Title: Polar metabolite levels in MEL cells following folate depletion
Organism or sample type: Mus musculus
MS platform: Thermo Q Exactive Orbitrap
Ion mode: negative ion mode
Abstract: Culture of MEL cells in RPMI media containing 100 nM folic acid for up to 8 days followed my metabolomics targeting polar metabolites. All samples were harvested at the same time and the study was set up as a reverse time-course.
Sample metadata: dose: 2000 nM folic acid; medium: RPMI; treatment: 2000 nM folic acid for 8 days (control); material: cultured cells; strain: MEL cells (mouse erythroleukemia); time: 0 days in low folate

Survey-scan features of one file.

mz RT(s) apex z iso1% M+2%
315.176 119 1.1e5 - - -
450.265 119 1.1e5 - - -
149.098 119 1.0e5 - - -
381.206 119 8.3e4 - - -
290.118 119 7.8e4 - - -
215.166 119 7.3e4 - - -
215.129 119 7.2e4 - - -
292.193 119 6.4e4 - - -
168.082 119 6.4e4 - - -
228.198 121 3.4e5 - - -
201.114 121 2.7e5 - - -
202.091 121 2.1e5 - - -
177.093 121 1.4e5 - - -
958.524 121 1.0e5 - - -
319.214 121 1.0e5 - - -
136.949 121 5.4e4 - - -
903.470 121 5.0e4 2 111 -
173.119 122 2.0e5 - - -
199.044 122 1.7e5 - - -
214.182 122 1.4e5 - - -
343.214 122 9.1e4 - - -
125.900 122 7.5e4 - - -
240.161 124 4.8e5 1 13 -
283.192 124 4.5e5 1 15 -
169.124 124 2.3e5 - - -
239.093 124 2.2e5 - - -
178.067 124 1.4e5 - - -
298.276 124 1.1e5 - - -
425.233 124 9.6e4 - - -
99.020 124 4.7e4 - - -
291.182 125 3.7e5 - - -
141.093 125 3.6e5 - - -
89.043 125 1.6e5 - - -
256.102 125 1.4e5 - - -
303.139 125 1.2e5 - - -
341.282 125 1.2e5 - - -
139.077 125 9.7e4 - - -
134.895 125 6.2e4 - - -
195.103 126 4.0e5 - - -
151.113 126 3.0e5 - - -
185.119 126 1.8e5 - - -
277.157 126 1.5e5 - - -
167.108 126 9.0e4 - - -
258.030 126 8.2e4 - - -
83.014 126 5.5e4 - - -
148.953 126 5.3e4 - - -
487.307 128 2.3e5 - - -
524.245 128 1.3e5 - - -
269.177 128 1.0e5 - - -
188.076 128 8.6e4 - - -
145.124 128 8.2e4 - - -
125.900 128 7.1e4 - - -
165.093 128 5.7e4 - - -
788.529 128 5.2e4 - - -
71.014 128 4.1e4 - - -
171.103 129 5.3e5 - - -
514.326 129 4.6e5 1 26 -
451.331 129 4.6e5 1 24 -
431.231 129 4.0e5 - - -
228.161 129 3.9e5 - - -
232.925 129 1.8e5 - - -
339.141 129 1.3e5 - - -
513.331 129 1.1e5 - - -
213.114 129 8.8e4 - - -
489.304 129 8.2e4 - - -
197.083 129 6.0e4 - - -
125.061 129 5.0e4 - - -
279.082 131 4.3e5 - - -
111.045 131 3.9e5 - - -
127.077 131 3.5e5 - - -
344.037 131 2.9e5 2 24 -
145.087 131 2.4e5 - - -
183.103 131 2.1e5 - - -
159.103 131 1.6e5 - - -
360.241 131 1.5e5 - - -
501.667 131 1.1e5 - - -
170.029 131 1.0e5 - - -
376.228 131 1.0e5 - - -
514.675 131 8.4e4 - - -
338.133 131 8.2e4 - - -
175.098 131 7.8e4 - - -
196.026 131 7.1e4 - - -
229.109 131 5.0e4 - - -
241.145 132 5.8e5 - - -
208.104 132 3.6e5 - - -
214.146 132 3.0e5 - - -
237.135 132 2.3e5 - - -
229.157 132 2.2e5 - - -
174.060 132 2.0e5 - - -
381.125 132 1.8e5 - - -
237.078 132 1.8e5 - - -
238.128 132 1.7e5 - - -
149.061 132 1.6e5 - - -
315.183 132 1.5e5 - - -
179.036 132 1.4e5 - - -
215.093 132 1.4e5 - - -
199.098 132 1.4e5 - - -
227.093 132 1.3e5 - - -
187.098 132 1.3e5 - - -
301.159 132 1.2e5 - - -
453.236 132 1.2e5 - - -
152.535 132 1.2e5 - - -
169.088 132 1.1e5 - - -
135.046 132 9.6e4 - - -
243.088 132 9.3e4 - - -
213.078 132 8.1e4 - - -
487.651 132 8.0e4 - - -
765.532 132 8.0e4 - - -
293.151 132 8.0e4 - - -
243.125 132 7.6e4 - - -
194.083 132 7.2e4 - - -
380.259 132 7.1e4 - - -
152.072 132 6.6e4 - - -
167.072 132 5.9e4 - - -
182.989 132 5.9e4 - - -
223.029 132 5.5e4 - - -
141.056 132 5.0e4 - - -
313.131 132 4.4e4 - - -
171.067 134 4.4e5 - - -
148.052 134 3.0e5 - - -
159.068 134 3.0e5 - - -
145.052 134 3.0e5 - - -
163.063 134 2.7e5 - - -
109.041 134 2.4e5 - - -
157.052 134 2.1e5 - - -
131.036 134 2.1e5 - - -
173.083 134 1.9e5 - - -
261.135 134 1.6e5 - - -
120.057 134 1.3e5 - - -
212.095 134 1.2e5 - - -
201.078 134 1.1e5 - - -
203.094 134 9.1e4 - - -
170.083 134 8.5e4 - - -
183.068 134 7.9e4 - - -
91.030 134 6.5e4 - - -
199.062 134 6.5e4 - - -
460.178 134 6.2e4 - - -
226.109 134 4.0e4 - - -
243.161 135 7.6e4 - - -
121.077 135 6.8e4 - - -
834.627 137 4.9e4 - - -
91.178 137 2.6e4 - - -
113.061 138 6.3e4 - - -
143.916 138 5.8e4 - - -
105.056 138 3.2e4 - - -
244.014 139 6.6e4 - - -
146.025 139 6.6e4 - - -
197.050 139 5.2e4 - - -
193.109 141 8.3e4 - - -
874.625 141 4.1e4 - - -
724.533 141 3.2e4 - - -
699.502 141 3.0e4 - - -
93.035 142 9.4e4 - - -
120.973 142 5.0e4 - - -
152.036 142 2.6e4 - - -
196.011 142 2.5e4 - - -
723.522 142 2.5e4 - - -
144.046 144 3.5e4 - - -
184.099 144 3.4e4 - - -
241.182 144 2.3e4 - - -
232.925 145 1.9e5 - - -
203.003 145 1.2e5 - - -
125.901 145 9.5e4 - - -
194.940 145 4.7e4 - - -
181.088 145 2.6e4 - - -
155.072 147 9.5e4 - - -
214.964 147 7.7e4 - - -
873.677 147 4.3e4 - - -
150.002 147 3.6e4 - - -
220.179 147 3.4e4 - - -
154.038 147 2.9e4 - - -
199.008 148 2.3e5 - - -
192.104 148 3.1e4 - - -
268.237 148 3.0e4 - - -
871.662 148 2.8e4 - - -
206.083 150 7.0e4 - - -
168.031 150 3.8e4 - - -
279.125 150 3.7e4 - - -
263.166 150 3.0e4 - - -
240.100 150 3.0e4 - - -
381.233 150 2.6e4 - - -
297.172 150 2.4e4 - - -
151.041 151 2.4e5 - - -
137.025 151 1.4e5 - - -
179.012 151 8.0e4 - - -
172.992 151 6.6e4 - - -
247.065 151 4.6e4 - - -
128.072 151 3.5e4 - - -
454.319 152 6.5e4 - - -
214.073 152 3.8e4 - - -
313.240 152 2.8e4 - - -
257.140 152 2.8e4 - - -
180.034 154 5.8e4 - - -
241.073 154 4.3e4 - - -
134.007 155 5.6e5 1 10 6
164.036 155 4.7e4 - - -
229.998 155 2.6e4 - - -
169.835 155 2.5e4 - - -
92.022 157 1.6e5 - - -
74.991 157 1.2e5 - - -
